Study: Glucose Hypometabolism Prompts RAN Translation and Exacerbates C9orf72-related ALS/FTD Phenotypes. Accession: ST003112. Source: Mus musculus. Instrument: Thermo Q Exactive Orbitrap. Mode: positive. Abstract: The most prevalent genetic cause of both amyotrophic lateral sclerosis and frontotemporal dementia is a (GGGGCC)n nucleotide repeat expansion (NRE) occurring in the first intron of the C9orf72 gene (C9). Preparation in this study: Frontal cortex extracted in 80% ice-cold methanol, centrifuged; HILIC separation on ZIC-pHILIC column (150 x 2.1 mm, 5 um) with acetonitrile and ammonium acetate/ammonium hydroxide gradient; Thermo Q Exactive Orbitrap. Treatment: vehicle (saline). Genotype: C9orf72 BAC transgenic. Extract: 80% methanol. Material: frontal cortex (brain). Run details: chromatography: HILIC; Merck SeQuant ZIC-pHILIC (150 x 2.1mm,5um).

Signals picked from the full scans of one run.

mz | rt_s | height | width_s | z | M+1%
376.050 | 617 | 3.9e6 | 11 | 1 | 9
104.074 | 617 | 1.7e6 | 12 | - | -
106.074 | 617 | 1.2e6 | 19 | 1 | 4
626.079 | 617 | 1.0e6 | 7 | 1 | 14
127.019 | 617 | 1.0e6 | 14 | - | -
108.011 | 617 | 9.3e5 | 9 | - | -
518.091 | 617 | 8.9e5 | 9 | - | -
127.021 | 618 | 2.2e6 | 13 | - | -
126.028 | 618 | 8.2e5 | 12 | - | -
104.075 | 618 | 7.9e5 | 9 | - | -
114.091 | 619 | 1.4e6 | 122 | - | -
148.003 | 619 | 1.2e6 | 21 | - | -
86.060 | 621 | 1.1e7 | 6 | - | -
310.112 | 623 | 3.0e6 | 12 | 1 | 12
118.061 | 623 | 1.4e6 | 4 | - | -
292.102 | 623 | 6.9e5 | 12 | 1 | 13
170.057 | 624 | 1.2e6 | 11 | - | -
274.091 | 624 | 9.1e5 | 11 | 1 | 13
132.101 | 624 | 7.9e5 | 21 | - | -
86.060 | 625 | 7.5e6 | 5 | - | -
130.159 | 625 | 1.6e6 | 118 | - | -
164.128 | 625 | 5.0e5 | 20 | - | -
123.055 | 626 | 1.4e6 | 22 | - | -
574.093 | 626 | 1.1e6 | 10 | 1 | 19
76.039 | 626 | 1.1e6 | 5 | - | -
104.070 | 630 | 8.8e7 | 11 | - | -
118.061 | 630 | 7.3e6 | 12 | 1 | 3
133.060 | 630 | 4.8e6 | 11 | 1 | 4
144.982 | 630 | 8.0e5 | 13 | - | -
76.039 | 631 | 2.4e6 | 7 | 1 | 2
315.157 | 631 | 5.8e5 | 33 | 1 | 14
227.113 | 632 | 2.6e7 | 11 | 1 | 10
664.114 | 632 | 2.5e6 | 13 | 1 | 27
128.017 | 632 | 9.5e5 | 7 | - | -
123.055 | 633 | 1.7e6 | 16 | 1 | 8
309.128 | 633 | 1.5e6 | 28 | 1 | 13
266.123 | 633 | 1.3e6 | 12 | 1 | 11
144.982 | 633 | 9.0e5 | 6 | - | -
210.087 | 633 | 6.6e5 | 11 | 1 | 10
76.039 | 635 | 1.8e6 | 7 | - | -
233.112 | 635 | 8.5e5 | 11 | 1 | 12
216.062 | 637 | 1.9e7 | 12 | 1 | 6
238.044 | 637 | 1.2e6 | 12 | 1 | 5
198.052 | 637 | 6.5e5 | 12 | 1 | 6
431.118 | 637 | 6.0e5 | 8 | 1 | 13
399.143 | 641 | 5.3e6 | 14 | 1 | 16
110.071 | 641 | 1.1e6 | 7 | - | -
261.143 | 643 | 9.1e6 | 11 | 1 | 11
223.118 | 643 | 2.9e6 | 10 | 1 | 9
452.216 | 643 | 8.0e5 | 11 | 1 | 22
263.111 | 643 | 4.9e5 | 8 | 1 | 11
241.129 | 644 | 8.1e7 | 10 | 1 | 11
156.076 | 644 | 3.6e7 | 11 | 1 | 6
106.050 | 644 | 1.3e7 | 11 | 1 | 4
130.159 | 644 | 1.5e6 | 15 | - | -
118.086 | 644 | 1.5e6 | 53 | - | -
242.126 | 644 | 1.1e6 | 10 | - | -
224.102 | 644 | 9.2e5 | 10 | 1 | 13
112.087 | 644 | 4.9e5 | 34 | - | -
212.094 | 645 | 1.6e7 | 10 | 1 | 7
176.102 | 645 | 7.8e6 | 10 | 1 | 7
159.076 | 645 | 1.8e6 | 10 | 1 | 8
194.048 | 645 | 9.4e5 | 10 | 1 | 6
252.107 | 645 | 6.0e5 | 12 | 1 | 9
426.046 | 647 | 2.8e6 | 10 | 1 | 12
637.133 | 647 | 7.8e5 | 7 | 1 | 28
163.132 | 648 | 4.7e6 | 480 | - | -
559.156 | 648 | 3.5e6 | 10 | 1 | 21
123.055 | 648 | 1.4e6 | 11 | - | -
424.194 | 648 | 6.8e5 | 7 | 1 | 20
90.055 | 648 | 5.9e5 | 51 | - | -
262.050 | 649 | 1.5e7 | 17 | 1 | 3
395.160 | 649 | 4.6e5 | 15 | - | -
184.066 | 650 | 2.4e6 | 12 | - | -
136.061 | 650 | 1.6e6 | 19 | - | -
114.091 | 650 | 1.3e6 | 19 | - | -
591.101 | 650 | 1.1e6 | 12 | 1 | 28
348.069 | 651 | 6.8e7 | 13 | 1 | 10
531.135 | 651 | 1.2e7 | 12 | 1 | 16
184.073 | 654 | 3.5e8 | 14 | 1 | 5
367.138 | 654 | 7.0e6 | 11 | 1 | 12
370.051 | 654 | 8.5e5 | 15 | 1 | 16
124.999 | 654 | 6.6e5 | 14 | - | -
695.131 | 655 | 1.4e6 | 12 | 1 | 29
185.070 | 655 | 1.2e6 | 14 | - | -
184.084 | 656 | 9.5e5 | 13 | - | -
83.060 | 657 | 3.9e6 | 50 | - | -
118.086 | 657 | 1.3e6 | 16 | - | -
206.055 | 657 | 9.6e5 | 17 | - | -
114.066 | 659 | 3.1e6 | 14 | - | -
123.055 | 659 | 1.3e6 | 16 | - | -
270.063 | 659 | 7.0e5 | 11 | 1 | 8
251.069 | 659 | 5.2e5 | 12 | - | -
232.128 | 660 | 1.2e7 | 12 | 1 | 10
288.074 | 660 | 1.7e6 | 13 | 1 | 9
491.155 | 662 | 1.5e6 | 12 | 1 | 21
655.151 | 662 | 5.1e5 | 12 | 1 | 26
132.101 | 665 | 8.0e5 | 41 | - | -
308.090 | 666 | 1.4e8 | 13 | 1 | 10
615.173 | 666 | 2.1e6 | 12 | 1 | 25
179.048 | 666 | 1.1e6 | 14 | 1 | 6
233.058 | 666 | 5.5e5 | 14 | 1 | 9
136.061 | 667 | 9.3e5 | 10 | - | -
519.177 | 667 | 6.4e5 | 14 | 1 | 23
149.063 | 669 | 4.5e6 | 4 | - | -
84.044 | 669 | 1.0e6 | 5 | - | -
102.055 | 669 | 9.5e5 | 4 | - | -
83.060 | 672 | 3.2e6 | 13 | - | -
206.151 | 672 | 5.7e5 | 22 | 2 | 22
330.072 | 673 | 4.1e6 | 25 | 1 | 12
84.044 | 673 | 3.9e6 | 4 | - | -
346.046 | 673 | 6.1e5 | 24 | 1 | 12
123.055 | 674 | 1.3e6 | 11 | - | -
81.045 | 674 | 8.0e5 | 13 | - | -
163.132 | 676 | 4.4e6 | 8 | - | -
189.086 | 676 | 1.1e6 | 14 | 1 | 11
245.112 | 676 | 1.1e6 | 15 | 1 | 14
130.055 | 676 | 4.9e5 | 14 | - | -
148.060 | 678 | 6.9e8 | 14 | 1 | 6
149.057 | 678 | 2.5e6 | 14 | 1 | 5
295.113 | 678 | 5.5e5 | 12 | 1 | 19
130.050 | 679 | 7.0e7 | 14 | 1 | 5
171.076 | 679 | 9.2e6 | 14 | 1 | 7
102.055 | 679 | 9.0e6 | 13 | 1 | 5
84.044 | 679 | 5.7e6 | 11 | 1 | 5
172.060 | 679 | 5.8e5 | 13 | - | -
148.050 | 680 | 1.2e6 | 12 | - | -
148.071 | 680 | 1.1e6 | 9 | - | -
131.034 | 680 | 8.5e5 | 9 | - | -
148.070 | 681 | 1.2e6 | 11 | - | -
114.066 | 682 | 3.4e6 | 76 | - | -
130.159 | 682 | 1.4e6 | 7 | - | -
144.065 | 682 | 8.8e5 | 5 | - | -
137.071 | 685 | 2.2e6 | 32 | 1 | 9
132.102 | 685 | 9.4e5 | 37 | - | -
81.045 | 685 | 8.3e5 | 253 | - | -
489.113 | 686 | 2.8e6 | 12 | 1 | 18
162.076 | 687 | 1.5e7 | 12 | 1 | 7
144.065 | 687 | 1.7e6 | 12 | 1 | 8
123.055 | 687 | 1.4e6 | 14 | - | -
304.113 | 687 | 6.2e5 | 13 | 1 | 15
116.070 | 687 | 5.2e5 | 15 | - | -
116.034 | 689 | 3.2e6 | 5 | - | -
83.060 | 692 | 3.2e6 | 32 | - | -
768.120 | 692 | 6.6e5 | 14 | 1 | 23
134.044 | 693 | 6.8e7 | 11 | 1 | 0
212.094 | 693 | 1.4e7 | 45 | - | -
116.034 | 693 | 3.9e6 | 8 | 1 | 3
135.048 | 693 | 3.7e6 | 11 | 1 | 1
88.039 | 693 | 3.7e6 | 11 | 1 | 3
157.060 | 693 | 1.6e6 | 11 | 1 | 5
144.065 | 693 | 8.0e5 | 9 | - | -
214.090 | 693 | 6.6e5 | 43 | 1 | 8
175.071 | 694 | 2.1e6 | 9 | 1 | 8
233.149 | 696 | 6.1e7 | 12 | 1 | 11
276.118 | 696 | 4.0e7 | 11 | 1 | 10
144.102 | 696 | 4.4e6 | 12 | 1 | 6
231.097 | 696 | 2.3e6 | 13 | 1 | 10
213.098 | 696 | 1.0e6 | 44 | - | -
74.024 | 696 | 8.0e5 | 11 | - | -
249.063 | 699 | 6.9e5 | 13 | 1 | 9
205.081 | 700 | 3.1e6 | 8 | 1 | 8
275.052 | 700 | 9.0e5 | 11 | 1 | 9
219.133 | 700 | 8.1e5 | 11 | 1 | 10
260.196 | 701 | 6.6e6 | 14 | 1 | 13
123.055 | 701 | 1.3e6 | 8 | - | -
280.102 | 701 | 4.9e5 | 34 | - | -
310.112 | 702 | 2.0e6 | 21 | 1 | 15
470.143 | 702 | 6.1e5 | 22 | 1 | 17
256.092 | 704 | 3.2e6 | 11 | 1 | 12
190.070 | 704 | 2.1e6 | 13 | 1 | 8
212.052 | 704 | 1.5e6 | 10 | 1 | 8
295.149 | 704 | 1.3e6 | 16 | 1 | 12
171.149 | 704 | 8.9e5 | 350 | - | -
234.076 | 705 | 7.2e5 | 20 | 1 | 9
164.008 | 705 | 6.9e5 | 23 | - | -
142.026 | 706 | 4.5e7 | 12 | 1 | 0
283.044 | 706 | 4.8e6 | 10 | 1 | 4
424.063 | 706 | 9.7e5 | 8 | 1 | 7
143.029 | 706 | 9.6e5 | 12 | - | -
277.139 | 707 | 1.4e6 | 11 | 1 | 13
271.103 | 707 | 6.7e5 | 12 | 1 | 12
220.081 | 708 | 8.7e5 | 23 | 1 | 10
130.159 | 711 | 1.6e6 | 127 | - | -
384.114 | 712 | 4.9e6 | 11 | 1 | 16
176.066 | 713 | 6.3e5 | 10 | 1 | 6
231.026 | 713 | 4.7e5 | 12 | 1 | 9
173.021 | 715 | 1.7e6 | 10 | 1 | 3
140.010 | 715 | 4.6e5 | 10 | - | -
104.070 | 716 | 2.8e6 | 41 | - | -
158.044 | 716 | 1.0e6 | 4 | - | -
247.128 | 717 | 1.2e6 | 11 | 1 | 11
235.092 | 718 | 1.1e6 | 13 | 1 | 10
560.077 | 719 | 1.6e6 | 12 | 1 | 20
132.102 | 719 | 8.1e5 | 350 | - | -
134.044 | 721 | 9.3e6 | 13 | 1 | 5
171.112 | 721 | 2.3e6 | 24 | 1 | 8
223.074 | 721 | 1.9e6 | 12 | 1 | 9
116.034 | 721 | 6.7e5 | 12 | - | -
351.102 | 721 | 5.7e5 | 11 | 1 | 16
